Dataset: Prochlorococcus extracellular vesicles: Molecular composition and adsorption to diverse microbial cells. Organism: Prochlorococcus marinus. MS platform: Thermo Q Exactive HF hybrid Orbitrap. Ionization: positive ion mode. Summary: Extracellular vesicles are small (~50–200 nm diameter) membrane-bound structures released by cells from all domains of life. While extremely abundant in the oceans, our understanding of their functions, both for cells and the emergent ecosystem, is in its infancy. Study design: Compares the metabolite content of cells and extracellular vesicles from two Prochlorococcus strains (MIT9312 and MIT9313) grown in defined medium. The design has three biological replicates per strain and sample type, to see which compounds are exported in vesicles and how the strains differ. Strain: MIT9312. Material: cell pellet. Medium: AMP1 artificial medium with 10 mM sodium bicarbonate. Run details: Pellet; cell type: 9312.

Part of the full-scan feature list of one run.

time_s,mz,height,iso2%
2,91.055,4.1e6,-
2,101.096,3.7e6,-
2,99.081,3.2e6,-
2,101.060,2.6e6,-
2,97.029,2.5e6,-
2,95.050,2.1e6,-
2,107.049,2.1e6,-
2,81.070,2.0e6,-
2,97.065,1.9e6,-
2,113.060,1.6e6,-
2,135.117,1.6e6,-
2,95.086,1.6e6,-
2,121.065,1.5e6,-
2,111.081,1.3e6,-
2,111.044,1.2e6,-
2,107.086,1.2e6,-
2,139.112,1.2e6,-
2,109.101,1.2e6,-
2,153.127,1.2e6,-
2,119.086,1.0e6,-
2,121.101,9.7e5,-
2,135.080,9.7e5,-
2,93.070,9.5e5,-
2,115.112,8.8e5,-
2,167.055,8.0e5,-
2,123.117,8.0e5,-
2,83.086,7.8e5,-
2,125.096,7.8e5,-
2,127.075,7.7e5,-
2,113.096,7.1e5,-
2,105.070,7.0e5,-
2,123.044,6.8e5,-
4,114.074,1.8e6,-
5,124.087,1.0e7,-
5,123.079,3.0e6,-
5,84.056,2.8e6,-
5,231.116,2.4e6,-
5,85.040,2.3e6,-
5,112.051,1.1e6,-
7,87.092,6.1e6,-
7,111.092,4.5e6,-
7,97.076,3.6e6,-
7,101.071,3.1e6,-
7,90.092,3.1e6,-
7,113.071,1.6e6,-
7,123.055,1.6e6,-
7,99.056,1.2e6,-
7,127.087,1.2e6,-
7,125.071,1.1e6,-
7,100.076,9.1e5,-
7,113.108,8.6e5,-
7,100.051,7.9e5,-
7,126.066,6.8e5,-
8,126.103,3.4e6,-
8,136.062,1.7e6,-
8,122.071,1.3e6,-
8,103.087,6.9e5,-
11,214.090,3.3e6,3
11,118.065,1.1e6,-
12,94.066,8.2e5,-
20,88.076,1.4e6,-
20,95.061,1.1e6,-
30,100.113,6.7e5,-
34,102.128,1.4e6,-
100,391.094,6.6e5,-
101,312.040,8.7e5,-
102,190.107,7.5e5,-
103,212.095,1.9e7,-
103,250.988,3.8e6,-
103,239.139,7.9e5,-
104,784.523,2.4e7,13
104,782.507,2.2e7,-
104,810.539,6.0e6,-
104,808.524,5.3e6,-
104,812.555,4.2e6,14
104,736.512,1.8e6,13
104,265.003,1.5e6,-
104,547.472,1.4e6,9
104,806.508,9.9e5,-
105,780.492,2.2e7,-
105,205.079,5.2e6,5
105,756.493,2.8e6,12
105,789.479,1.5e6,14
105,787.463,1.2e6,-
105,785.450,1.2e6,-
105,182.140,1.1e6,-
105,292.014,8.8e5,-
105,168.069,7.2e5,-
105,285.242,7.2e5,-
106,213.098,1.3e6,-
106,778.478,8.7e5,-
111,647.459,2.3e7,11
111,869.557,9.6e6,19
111,680.480,9.6e6,12
111,663.454,8.4e6,11
111,724.507,4.3e6,12
111,803.560,3.7e6,14
111,809.484,2.9e6,16
111,371.281,1.1e6,-
111,389.254,9.2e5,-
112,536.438,6.1e6,10
112,891.527,3.8e6,37
112,721.508,2.4e6,-
112,416.228,9.2e5,-
112,552.432,7.5e5,-
112,362.298,7.4e5,-
112,535.430,6.8e5,-
113,391.284,3.7e6,-
113,685.436,9.6e5,12
114,413.266,7.4e5,-
114,149.023,6.7e5,-
115,133.076,2.1e6,-
116,701.410,1.3e6,-
116,735.523,1.1e6,-
116,568.427,8.9e5,-
116,718.546,8.2e5,13
116,591.260,7.5e5,-
117,589.245,1.6e6,-
122,243.183,1.3e6,-
123,316.212,1.1e7,2
125,210.087,3.5e6,-
128,346.222,3.4e6,2
128,207.159,1.5e6,5
128,229.141,8.8e5,-
130,288.290,8.7e5,-
134,171.149,1.0e6,-
134,173.107,7.3e5,-
135,205.079,7.2e7,4
135,216.196,3.8e7,1
135,164.040,4.3e6,4
135,116.107,7.5e5,-
135,119.082,7.2e5,-
136,172.133,1.4e6,-
139,128.954,4.4e6,-
140,343.127,1.9e6,4
140,221.170,7.7e5,-
141,476.307,1.1e6,-
143,432.280,3.3e6,4
143,243.207,6.7e5,-
143,249.069,6.6e5,-
145,388.254,4.8e6,3
145,272.186,1.1e6,-
145,253.165,1.1e6,-
145,275.146,1.0e6,-
145,393.209,9.9e5,-
146,179.064,1.8e7,4
146,344.228,8.3e6,2
146,349.183,2.2e6,-
146,563.266,1.8e6,9
146,242.284,1.6e6,-
146,327.201,1.5e6,-
146,248.222,1.5e6,-
146,290.233,6.7e5,-
148,196.097,6.7e5,-
149,192.159,1.1e7,-
149,300.202,9.3e6,-
149,283.175,5.5e6,2
149,209.138,1.1e6,-
149,231.120,7.8e5,-
149,174.149,7.2e5,-
150,305.157,4.5e6,-
152,302.196,2.1e7,2
153,239.149,1.9e7,2
153,261.131,8.6e6,1
153,209.074,7.8e6,4
153,256.175,6.8e6,6
154,221.074,9.2e6,4
154,277.105,8.6e5,-
154,147.092,7.5e5,-
154,195.059,6.7e5,-
155,246.206,2.6e7,1
155,114.092,2.5e6,-
156,217.105,1.2e7,-
156,213.033,2.6e6,-
156,177.112,9.9e5,-
156,233.079,7.5e5,-
157,195.123,5.3e7,1
157,212.149,6.3e6,-
157,321.131,2.1e6,-
158,133.076,5.6e8,-
158,202.180,5.3e8,1
158,102.092,6.3e6,-
158,134.073,4.4e6,-
158,118.053,1.7e6,-
158,130.086,1.3e6,-
158,118.065,1.2e6,-
158,393.008,1.1e6,-
158,244.263,1.1e6,-
158,504.303,9.0e5,-
158,402.212,8.6e5,-
158,245.150,8.1e5,-
158,131.060,7.2e5,-
158,460.277,7.1e5,-
158,239.139,7.0e5,-
158,106.066,6.6e5,-
159,165.048,3.4e7,5
159,327.073,2.1e7,8
159,132.102,1.1e7,-
159,181.043,4.1e6,-
159,119.082,1.1e6,-
159,203.139,7.8e5,-
159,164.040,7.0e5,-
159,151.096,5.3e6,-
159,168.123,2.0e6,6
160,234.077,2.9e6,-
160,223.082,1.0e6,-
163,173.078,3.8e6,-
163,158.154,2.5e6,-
163,149.071,1.3e6,-
163,222.069,1.2e6,-
163,180.059,8.8e5,-
163,200.165,7.9e5,-
163,204.059,6.8e5,-
164,141.113,7.2e7,-
164,83.061,7.4e6,-
164,391.011,1.8e6,-
164,525.048,9.9e5,11
164,267.996,9.2e5,44
164,388.018,8.9e5,-
164,225.207,8.0e5,-
164,127.087,6.9e5,-
167,182.140,1.2e6,-
189,298.097,1.4e6,5
197,123.055,2.0e6,-
213,171.149,1.8e6,-
215,170.092,7.6e5,-
233,140.082,1.4e6,-
253,260.054,1.0e6,7
254,222.099,1.3e7,-
254,244.081,5.4e6,-
254,244.264,7.6e5,-
258,150.113,1.3e6,-
269,128.954,3.7e6,-
275,88.076,1.1e6,-
280,144.138,7.1e5,-
285,273.094,1.3e6,-
294,391.094,7.8e5,-
301,142.111,1.2e6,-
301,144.927,8.0e5,-
303,142.117,4.9e6,-
308,383.153,6.6e5,-
315,181.097,1.2e6,-
326,136.062,3.4e7,-
338,202.180,2.0e6,-
338,265.003,1.5e6,-
338,144.982,1.2e6,46
345,391.094,7.2e5,-
351,312.041,7.4e5,-
359,218.065,1.3e6,-
360,196.083,1.3e7,-
376,185.165,1.0e6,-
383,120.081,8.3e5,-
384,166.086,1.1e6,88
404,100.113,2.0e6,-
405,118.123,2.5e7,-
422,161.092,8.5e5,-
440,164.057,2.1e6,-
440,112.051,9.3e6,1
445,148.097,5.3e6,-
450,164.057,7.0e6,-
451,186.039,2.3e6,-
452,225.207,7.7e5,-
453,122.071,1.2e6,-
454,112.087,6.0e6,-
454,98.072,6.0e6,-
454,97.077,3.8e6,7
454,110.072,1.8e6,-
454,124.087,1.6e6,-
454,90.092,8.9e5,-
454,136.087,7.2e5,-
455,95.061,1.4e6,-
455,130.123,1.3e6,-
455,99.056,8.1e5,-
455,111.092,7.9e5,-
457,202.180,2.1e6,-
457,87.092,7.4e5,-
458,182.067,7.2e6,-
460,202.180,1.5e6,-
469,171.113,6.4e6,-
469,142.117,5.8e6,-
469,85.077,1.7e6,-
469,101.071,1.6e6,-
469,119.082,1.2e6,-
469,103.087,1.0e6,-
472,142.111,1.3e6,-
476,118.086,1.7e7,-
477,141.113,8.7e7,-
477,132.102,4.7e6,-
478,133.099,8.9e5,-
483,153.077,8.1e5,-
486,220.118,9.3e5,-
487,104.071,2.6e6,-
490,165.067,8.4e5,-
491,123.041,2.9e6,-
493,139.018,7.8e5,-
498,164.067,8.1e6,-
499,166.064,1.1e6,-
505,222.112,4.2e6,-
508,112.051,1.3e6,-
509,244.093,6.6e5,-
509,202.180,2.0e6,-
509,87.092,9.8e5,-
512,182.067,3.8e6,-
513,158.154,6.5e6,-
518,152.057,1.0e7,-
534,123.040,1.1e6,-
535,94.046,8.5e5,-
535,306.178,7.5e5,-
536,165.065,1.5e6,-
537,166.072,3.2e8,-
537,188.054,6.6e6,-
537,167.069,5.8e6,-
537,389.083,1.8e6,44
537,331.137,1.5e6,-
537,353.119,1.2e6,-
537,121.051,1.1e6,-
537,182.140,9.0e5,-
537,124.051,8.2e5,-
537,96.056,8.2e5,-
537,259.589,7.0e5,-
537,229.081,6.8e5,-
537,265.045,1.4e6,46
537,164.057,1.3e6,-
537,198.062,8.5e5,-
537,148.062,6.7e5,-
538,138.077,7.8e5,-
544,85.077,8.9e5,-
549,220.118,1.6e6,-
555,212.095,2.2e7,-
561,178.123,4.8e6,-
564,213.098,1.6e6,-
568,116.071,6.6e6,-
575,154.072,3.4e6,-
575,194.118,3.1e6,-
588,182.081,3.1e6,-
588,716.061,1.2e6,-
588,136.076,8.4e5,-
592,712.068,1.5e6,-
592,283.050,7.5e5,-
593,287.044,7.5e5,-
594,446.054,2.9e6,-
594,448.051,1.9e6,-
594,554.057,9.7e5,-
594,553.059,8.8e5,-
594,503.051,7.6e5,-
596,179.040,1.3e6,-
597,713.067,2.0e7,78
597,711.070,1.6e7,-
597,717.061,8.9e6,-
597,709.073,8.2e6,-
597,338.050,4.2e6,-
597,719.058,3.8e6,-
597,340.047,3.4e6,-
597,444.057,2.5e6,-
597,336.053,2.1e6,-
597,499.057,2.1e6,-
597,707.076,2.0e6,-
597,497.060,1.5e6,-
597,501.054,1.5e6,-
597,342.044,1.5e6,-
597,177.043,1.4e6,-
597,721.055,1.2e6,-
597,393.050,1.2e6,-
597,285.047,1.1e6,-
597,391.053,1.1e6,-
597,552.060,1.1e6,-
597,442.060,9.4e5,-
597,450.048,7.4e5,-
597,660.064,7.0e5,-
598,416.177,1.7e7,3
598,240.109,4.6e6,-
598,196.007,2.1e6,-
599,194.010,2.6e6,-
600,198.011,1.7e6,31
600,474.124,1.4e6,48
602,182.033,4.3e6,49
602,438.160,7.4e5,-
605,250.988,2.8e6,-
607,256.082,2.6e6,2
607,124.039,1.6e6,-
611,148.106,8.2e6,1
612,165.132,1.8e6,-
612,166.053,1.3e6,5
616,112.087,2.1e6,-
616,97.077,1.5e6,-
623,130.123,7.7e5,-
634,244.085,5.2e6,4
635,312.041,7.8e5,-
635,171.113,3.8e6,-
640,182.067,2.3e6,-
642,120.066,2.5e6,-
659,85.077,8.8e5,-
660,87.092,9.7e5,-
666,194.078,1.2e6,15
667,235.104,9.0e5,16
668,90.056,7.4e6,-
668,234.077,1.6e6,5
669,93.074,2.5e6,-
670,87.092,6.8e5,-
674,118.086,8.0e6,-
